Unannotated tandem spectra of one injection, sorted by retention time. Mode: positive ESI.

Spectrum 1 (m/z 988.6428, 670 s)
358.1996 6
375.1378 7
386.1956 8
388.1851 5
432.2046 15
433.2008 6
450.2137 8
866.5978 5
873.5667 5
925.6152 5
926.5894 11
927.5980 5
928.6192 13
929.6163 17
984.6546 13
985.6330 15
986.6218 42
988.6350 100

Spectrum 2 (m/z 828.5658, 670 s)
171.1390 6
263.1245 6
324.9844 6
356.1571 6
519.3585 9
615.4412 7
647.4441 6
656.4114 11
657.4112 7
658.3929 8
716.4453 17
717.4406 10
768.5397 22
769.5406 18
770.5408 9
825.4286 8
825.5928 8
828.5574 100

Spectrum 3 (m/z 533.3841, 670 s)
139.0733 15
201.1566 7
219.1714 6
266.1703 7
282.2851 6
283.1908 9
291.8034 7
309.1363 7
327.2291 9
361.2330 7
378.3026 10
453.7920 7
494.3127 6
514.4089 8
530.4218 7
531.3646 10
531.4485 17
533.3822 100

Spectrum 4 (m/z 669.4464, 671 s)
175.1086 7
181.0533 7
301.2138 7
311.2962 12
315.0453 10
383.1825 7
425.2132 7
437.2476 9
445.1849 8
456.3119 6
557.3040 23
558.3009 13
559.3090 9
640.4529 7
666.5284 7
666.9879 7
667.4500 9
669.4413 100

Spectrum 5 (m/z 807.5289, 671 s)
184.0697 9
247.0940 13
265.1088 11
291.0872 13
293.1016 24
309.0961 8
311.1121 27
312.1189 8
323.1094 8
328.1577 8
367.1711 7
392.1689 8
635.3718 9
746.5089 8
747.4985 19
748.5044 10
805.5060 57
807.5200 100

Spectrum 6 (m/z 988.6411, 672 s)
350.1750 4
375.1393 4
376.1453 4
386.1971 4
393.1578 3
404.2115 4
432.1993 14
496.3552 5
647.4428 4
926.6201 5
927.6010 5
928.6132 14
929.6234 4
930.6216 4
932.5945 3
985.6321 10
986.6182 25
988.6315 100

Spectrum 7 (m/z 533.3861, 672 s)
114.9124 5
139.0786 6
191.1840 4
201.1631 6
237.1840 4
266.1789 5
318.7933 11
319.7955 9
334.8032 4
378.2943 8
421.2516 8
422.2650 7
471.8007 4
489.7950 5
531.2501 4
531.3524 6
531.5584 6
533.3820 100

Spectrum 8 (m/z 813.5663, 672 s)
305.0951 11
323.1186 13
461.3043 10
462.3046 11
463.2931 14
597.4242 9
641.4026 12
648.4517 26
669.4326 11
701.4344 10
753.5417 30
754.5595 16
759.4955 19
786.5429 14
787.5474 12
809.5330 10
810.5099 10
813.5602 100

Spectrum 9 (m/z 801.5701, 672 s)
184.0762 7
241.0820 7
247.0935 10
275.0967 6
291.0838 10
293.1729 15
309.0951 7
335.2238 8
351.1097 7
352.1015 8
361.1672 7
577.2906 7
741.5394 9
744.5075 7
745.4774 16
747.5062 8
799.5435 21
801.5617 100

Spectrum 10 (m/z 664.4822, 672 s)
173.1558 7
234.1140 9
234.1501 10
303.2498 9
316.1912 10
392.2726 6
393.2799 6
396.2327 14
440.2282 17
492.3351 10
508.3651 12
519.3682 9
551.3159 8
552.3434 15
557.3088 6
661.4769 9
662.4819 10
664.4783 100

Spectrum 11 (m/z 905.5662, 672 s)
285.1117 12
303.1248 10
321.1343 9
331.1176 8
342.1657 13
349.1276 26
350.1340 7
407.1915 9
424.2076 7
789.4702 7
842.5699 10
843.5791 7
845.5350 15
846.5587 8
901.6057 10
902.5945 61
903.5975 49
905.5568 100

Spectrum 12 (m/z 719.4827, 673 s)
184.0726 5
233.1168 4
265.0685 5
282.0980 7
372.2138 7
394.2249 9
412.2279 4
506.3466 10
507.3477 7
524.3576 5
546.3383 8
607.3429 8
608.3461 5
658.4658 13
659.4702 8
663.4097 5
716.5041 5
719.4745 100

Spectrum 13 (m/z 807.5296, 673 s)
184.0715 6
219.1054 10
245.0831 7
247.0928 9
265.1047 11
273.0746 7
275.0873 9
293.1008 11
311.1105 20
367.1718 8
374.1584 10
392.1718 10
519.2789 7
745.4848 6
747.5040 22
748.5024 9
805.5076 41
807.5214 100

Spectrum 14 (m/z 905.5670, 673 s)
303.1207 16
309.1383 7
321.1345 9
331.1200 12
349.1288 24
350.1330 10
360.1855 6
367.1379 8
406.1877 6
423.2030 6
785.5123 6
842.5723 10
845.5439 8
846.5452 9
901.5836 10
902.5961 53
903.6003 30
905.5565 100

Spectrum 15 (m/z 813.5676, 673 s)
184.0716 9
277.1529 17
323.1508 10
374.2187 9
404.2706 9
644.4177 9
701.4301 12
704.4401 8
753.5371 23
754.5438 14
755.5341 9
756.5288 9
759.4987 12
788.5534 11
809.5256 12
811.5092 8
811.5772 15
813.5557 100

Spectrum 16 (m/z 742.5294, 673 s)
121.0293 7
184.0715 11
194.1218 4
195.0028 10
259.1005 6
391.2864 8
392.2780 5
432.3120 8
478.4028 6
518.2708 12
548.3610 6
612.3827 7
630.4005 17
631.4011 5
632.4002 7
687.4857 6
738.4881 5
742.5212 100

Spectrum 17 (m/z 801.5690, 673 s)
263.0873 11
265.1048 10
274.1409 10
291.0904 14
293.0979 18
293.1737 12
309.0973 15
311.1104 18
333.0971 10
631.4135 13
688.4235 9
741.5356 16
742.5457 11
743.5454 10
747.5211 12
799.5461 28
799.6576 16
801.5598 100

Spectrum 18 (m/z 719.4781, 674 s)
193.0826 5
221.0804 6
265.0690 4
267.0898 4
412.2272 4
506.3461 4
533.2668 4
549.3368 4
551.2809 4
607.3429 17
608.3455 9
636.4728 4
658.4636 7
660.4554 5
661.4667 4
663.4065 7
716.5121 3
719.4716 100

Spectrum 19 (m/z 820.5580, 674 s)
176.1073 9
184.0728 42
245.0770 11
305.0998 11
306.1069 12
323.1107 14
328.1499 10
535.2499 13
647.3779 11
756.5720 10
759.4992 16
760.5052 18
761.5120 11
762.5468 12
816.5599 20
817.5602 42
818.5493 16
820.5501 100

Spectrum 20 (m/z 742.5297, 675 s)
159.9657 8
184.0714 9
195.0034 16
297.2386 7
298.2469 10
300.0594 9
447.3605 9
467.3105 9
500.2555 8
518.2659 16
612.3845 7
613.3897 12
620.3842 9
630.3946 42
738.5240 9
740.5047 14
740.5527 9
742.5243 100

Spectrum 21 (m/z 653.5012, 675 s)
233.0747 7
233.1788 4
248.1615 6
279.0848 4
297.0992 6
308.1144 5
326.3048 5
337.0982 4
341.2114 5
370.2455 5
371.2455 5
409.2141 4
649.4498 7
650.4652 16
651.4586 9
651.5181 5
651.5635 9
653.4969 100

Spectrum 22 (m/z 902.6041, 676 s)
285.1100 6
303.1230 12
321.1335 5
331.1170 7
349.1273 26
350.1327 7
388.1753 7
405.1920 4
406.1884 8
423.1985 8
839.5712 5
842.5765 14
843.5749 7
845.5394 11
846.5453 9
899.5964 24
900.5923 34
902.5987 100

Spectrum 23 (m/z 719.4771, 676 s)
175.0761 4
221.0816 4
267.0869 14
268.0913 6
279.1548 5
285.0984 4
348.1391 3
391.2796 5
547.3241 3
551.2830 5
607.3453 10
608.3476 3
609.3544 6
659.4590 3
661.4619 9
662.4708 4
717.4960 4
719.4698 100

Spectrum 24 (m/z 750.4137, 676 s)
654.3214 2
693.3481 3
695.3481 2
709.3817 100
710.3834 34
711.3806 52
712.3826 15
713.3829 4
747.5115 2
748.5172 5

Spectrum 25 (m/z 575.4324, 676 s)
183.0900 4
237.1427 3
253.1404 5
295.1888 18
296.1848 4
316.7126 4
319.1310 4
466.3108 3
469.3231 3
471.3457 3
533.3928 5
535.3945 5
572.4574 6
573.3388 5
573.4301 9
573.5021 4
575.4285 100

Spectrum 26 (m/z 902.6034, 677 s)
285.1099 5
303.1230 6
313.1089 4
331.1179 11
349.1272 23
350.1309 9
367.1389 7
388.1749 10
406.1831 10
730.4407 6
786.5082 5
842.5740 14
843.5845 7
845.5381 11
846.5415 5
899.5963 10
900.5866 19
902.5954 100

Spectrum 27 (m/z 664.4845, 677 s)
260.1296 8
278.1398 17
316.1932 5
324.1437 6
334.2001 10
380.2075 11
381.2116 8
396.2381 5
398.2206 5
436.2695 6
438.2481 5
440.2287 8
550.3718 5
552.3549 17
553.3575 12
661.4662 9
662.4957 33
664.4777 100

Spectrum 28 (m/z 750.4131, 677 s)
693.3461 3
694.3498 2
709.3817 100
710.3845 42
711.3814 50
712.3829 18
713.3835 3
750.4079 3

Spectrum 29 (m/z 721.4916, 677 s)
175.0748 5
184.0736 6
221.0789 19
239.0921 11
247.0603 5
249.0767 11
265.0698 9
267.0865 25
268.0917 9
280.1567 5
285.0964 10
286.0980 5
549.3418 4
607.3386 15
609.3584 9
661.4655 12
719.4706 69
721.4858 100

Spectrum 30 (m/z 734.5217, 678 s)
181.0518 3
280.1206 4
323.1083 4
348.1690 7
376.1779 3
405.2532 4
436.2708 4
492.3267 12
561.3445 4
562.3771 3
590.5652 3
622.3908 20
623.4008 5
673.4628 3
674.4654 7
731.5159 4
732.4955 6
734.5184 100

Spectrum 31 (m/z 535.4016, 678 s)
102.0345 7
135.1275 5
151.1574 5
177.8961 7
282.2835 4
336.8019 5
423.2632 8
451.7813 4
469.3440 5
471.7855 5
532.3690 5
532.8409 5
533.3068 9
533.3818 51
533.5311 5
535.3977 100

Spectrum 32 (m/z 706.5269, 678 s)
181.0881 8
216.1442 9
235.1442 9
251.0997 9
280.1559 14
326.1588 8
333.1703 7
347.3057 7
352.1426 9
421.2356 8
436.2796 7
438.2866 20
469.3248 8
483.2808 7
550.4141 11
594.3887 14
703.5307 15
706.5245 100

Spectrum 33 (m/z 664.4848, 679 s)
234.1489 6
242.1212 8
262.1440 8
278.1397 13
290.2093 7
334.1984 11
372.2507 12
380.2029 7
436.2679 8
440.2291 15
506.3433 7
550.3687 14
552.3541 21
553.3574 11
554.3550 7
661.4620 8
662.4939 48
664.4808 100

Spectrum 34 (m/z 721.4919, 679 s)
181.0496 8
184.0691 8
219.0658 5
221.0817 17
239.0908 6
247.0665 7
249.0788 10
267.0858 24
268.0904 5
366.1591 6
479.2129 5
535.2668 5
549.3350 10
609.3660 6
661.4651 10
663.4088 7
719.4704 68
721.4841 100

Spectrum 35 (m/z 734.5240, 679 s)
163.1129 5
189.1293 4
380.2049 4
404.2484 6
492.3260 7
493.2678 4
493.3370 8
509.3080 5
561.3411 5
562.3530 4
589.5564 4
622.3931 11
623.3926 7
674.4874 7
731.3976 7
731.5708 6
732.5538 5
734.5187 100

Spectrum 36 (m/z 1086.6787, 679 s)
278.1489 5
424.2118 6
471.3090 7
503.2689 5
532.2474 6
544.2954 5
563.3210 5
745.2482 7
1027.6519 5
1028.6580 9
1028.6704 10
1083.7009 5
1084.7167 7
1086.6698 100

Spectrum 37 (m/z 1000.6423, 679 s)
399.2048 6
400.2039 4
416.2114 7
418.2089 6
426.1861 9
444.2021 18
462.2120 5
483.2440 7
560.2971 6
828.4870 7
880.5922 5
918.6334 5
940.6091 11
941.6326 11
942.6265 9
997.6740 13
998.6780 5
1000.6323 100

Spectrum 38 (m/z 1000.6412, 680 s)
347.2147 4
352.1906 4
358.1960 4
370.2075 4
371.2103 5
398.1962 5
400.2097 4
416.2047 6
426.1925 4
444.2017 16
828.4842 9
881.6045 5
884.5344 4
940.6042 11
941.6250 11
942.6200 8
997.6612 10
1000.6309 100

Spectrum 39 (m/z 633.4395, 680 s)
167.1428 6
215.1083 6
253.1044 5
260.2000 7
312.2643 5
347.1780 4
353.1221 4
391.1818 5
409.1792 17
461.3012 7
465.2353 6
521.3084 27
522.3102 15
523.3138 10
524.3317 5
631.4464 10
631.5285 5
633.4341 100

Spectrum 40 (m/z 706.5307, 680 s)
227.2127 17
251.0911 29
251.1751 17
262.1469 23
308.1538 24
324.1461 16
326.1599 42
370.1592 20
377.1857 18
392.2907 26
438.2798 48
482.2812 22
487.3110 24
594.3925 46
702.5069 72
703.5160 100
703.5873 19
704.5123 47

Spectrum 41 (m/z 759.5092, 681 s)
184.0716 9
259.0956 12
277.1117 9
305.1036 8
323.1142 13
475.2342 10
587.3583 13
645.4349 10
646.4275 9
647.3771 10
647.4372 13
699.4774 11
701.5181 8
714.3882 9
755.5024 8
756.5092 12
757.5642 20
759.4991 100

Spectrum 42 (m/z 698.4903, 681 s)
254.1023 9
268.0881 7
268.2656 8
375.1821 8
376.1775 9
459.3198 9
460.3036 9
583.4196 9
589.3807 46
589.4598 7
590.3865 26
636.4855 12
645.4398 9
684.2183 8
694.5103 7
695.4352 12
696.5188 10
698.4875 100

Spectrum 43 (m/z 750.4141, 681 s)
693.3491 3
695.3488 2
709.3824 100
710.3851 39
711.3816 46
712.3837 17
713.3870 3

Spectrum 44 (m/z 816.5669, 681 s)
259.0963 15
277.1075 15
287.0916 12
293.1718 11
305.1023 22
323.1123 47
324.1181 10
362.1600 9
644.4145 7
647.3745 7
700.4756 7
756.5338 14
757.5438 8
759.4996 20
760.5002 7
813.5578 14
814.5542 16
816.5591 100

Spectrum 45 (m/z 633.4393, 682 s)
147.0808 2
292.1193 2
294.2886 2
347.1914 1
403.2490 1
409.1837 9
410.1904 3
426.2430 2
461.3369 1
465.2422 1
521.3080 27
522.3118 4
523.3209 5
577.3777 2
630.4675 1
631.4396 1
631.6564 1
633.4337 100

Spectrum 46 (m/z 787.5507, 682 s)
184.0717 8
198.9740 5
259.1443 5
305.1481 16
306.1529 6
323.1583 5
417.2790 7
485.3224 5
593.4127 6
594.4206 10
615.4047 12
705.5425 13
706.5419 14
709.3845 5
727.5229 22
728.5233 7
729.5273 6
787.5445 100

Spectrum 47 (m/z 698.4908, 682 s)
173.1541 9
174.1545 9
301.7317 7
306.2050 9
375.1909 8
459.3121 15
460.3212 7
470.2690 7
505.3297 8
533.3212 9
567.3938 8
589.3799 41
590.3843 20
633.4336 8
636.4818 8
695.4497 10
696.4915 15
698.4847 100

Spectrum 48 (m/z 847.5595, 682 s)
339.1002 9
538.2791 9
565.2954 9
617.5197 10
618.5078 10
661.5874 11
678.4240 11
683.5267 11
684.5463 10
701.5124 12
717.4269 10
737.4422 9
792.4974 11
844.0589 9
844.5508 24
844.6025 16
845.5413 39
847.5490 100

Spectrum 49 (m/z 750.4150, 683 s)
693.3490 4
709.3838 100
710.3857 44
711.3826 49
712.3840 17
713.3879 3

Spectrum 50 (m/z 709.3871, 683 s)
235.0984 13
278.1364 9
288.1227 11
290.1338 8
306.1322 18
316.1195 14
324.1415 8
334.1296 10
352.1395 12
370.1500 19
438.2851 18
482.2758 37
483.2769 15
594.3973 26
595.4048 16
596.4009 13
706.5252 100
707.5262 96

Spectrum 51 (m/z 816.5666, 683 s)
241.0855 6
259.0966 18
277.1066 11
287.0931 8
293.1727 7
305.1027 20
323.1129 22
324.1154 6
362.1606 10
644.4102 8
647.3733 7
704.4366 7
756.5413 18
757.5436 7
759.5023 19
760.5066 10
814.5460 15
816.5599 100

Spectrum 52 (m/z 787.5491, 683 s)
146.1250 6
184.0747 7
305.1536 18
321.2025 6
361.2133 8
369.2442 5
463.2916 7
615.4048 8
616.4167 6
635.4745 5
705.5430 15
706.5407 10
709.3857 18
710.3850 7
727.5264 18
728.5240 6
784.6157 7
787.5442 100

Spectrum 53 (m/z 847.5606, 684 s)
184.0746 22
348.1534 30
349.1384 22
391.2817 25
510.3351 25
677.4241 55
683.5320 22
717.4044 26
736.4272 32
787.5365 28
789.5681 34
791.5156 29
842.0344 23
843.5215 26
844.5574 44
844.5995 66
845.5357 100
845.7532 33

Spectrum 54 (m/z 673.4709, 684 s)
163.1103 5
175.1324 5
282.1916 5
338.0878 4
407.2547 4
449.2157 17
450.2240 8
561.3367 29
562.3357 6
563.3406 5
669.4811 6
670.4467 5
671.2164 4
671.4764 4
671.5380 4
671.9611 5
673.4642 100

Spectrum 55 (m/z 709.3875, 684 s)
207.1043 12
235.0988 9
279.0884 20
294.1381 9
306.1357 18
324.1447 17
334.1309 13
352.1380 18
370.1495 15
418.2574 11
436.2680 22
482.2778 40
484.2801 10
594.4035 43
595.4069 21
706.5272 100
707.5305 80
709.3807 17

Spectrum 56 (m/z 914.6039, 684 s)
326.1762 5
354.1718 3
372.1829 6
378.1948 4
390.1877 4
400.1779 8
418.1885 11
419.1917 3
474.2413 3
682.4298 5
742.4531 3
794.5489 4
854.5789 14
855.5853 10
856.5987 5
911.6367 4
912.6714 4
914.5983 100

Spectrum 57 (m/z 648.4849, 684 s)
147.1177 11
189.1677 9
190.1242 23
191.1294 8
217.1221 13
258.1495 17
279.0779 8
286.1444 30
291.1191 11
297.0946 10
304.1555 9
322.1648 10
347.1765 22
378.2286 23
406.2244 13
407.2231 11
441.2924 9
648.4800 100

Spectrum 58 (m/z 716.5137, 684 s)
207.1333 8
279.1603 7
312.1398 6
335.2217 48
336.2239 8
369.2336 6
391.2803 23
392.2812 6
409.2289 6
424.2711 6
463.3062 6
464.3053 7
515.3857 6
519.3709 6
544.3657 7
713.5288 11
714.5414 5
716.5108 100

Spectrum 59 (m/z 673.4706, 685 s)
279.8818 5
319.0772 3
337.0872 3
358.2155 5
449.2106 20
450.2189 6
516.3679 4
547.3934 5
561.3412 28
562.3429 11
670.2353 4
670.3654 4
670.9525 4
673.4646 100

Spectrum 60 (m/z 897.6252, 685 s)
183.2064 10
346.1662 10
364.1767 23
404.1727 16
421.2554 13
443.2125 13
462.2445 11
477.3164 14
550.3446 20
563.2356 13
563.3653 12
733.4992 22
734.4879 10
782.5434 14
837.5965 10
840.5758 15
842.5820 10
897.6185 100

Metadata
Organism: Cyanobacteria
Instrument: maXis
Preparation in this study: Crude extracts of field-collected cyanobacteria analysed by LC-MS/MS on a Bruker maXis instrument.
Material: field-collected marine cyanobacteria crude extract
Method: maXis LC-MS/MS
Dataset: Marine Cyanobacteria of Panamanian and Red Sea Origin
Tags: cyanobacteria
MassIVE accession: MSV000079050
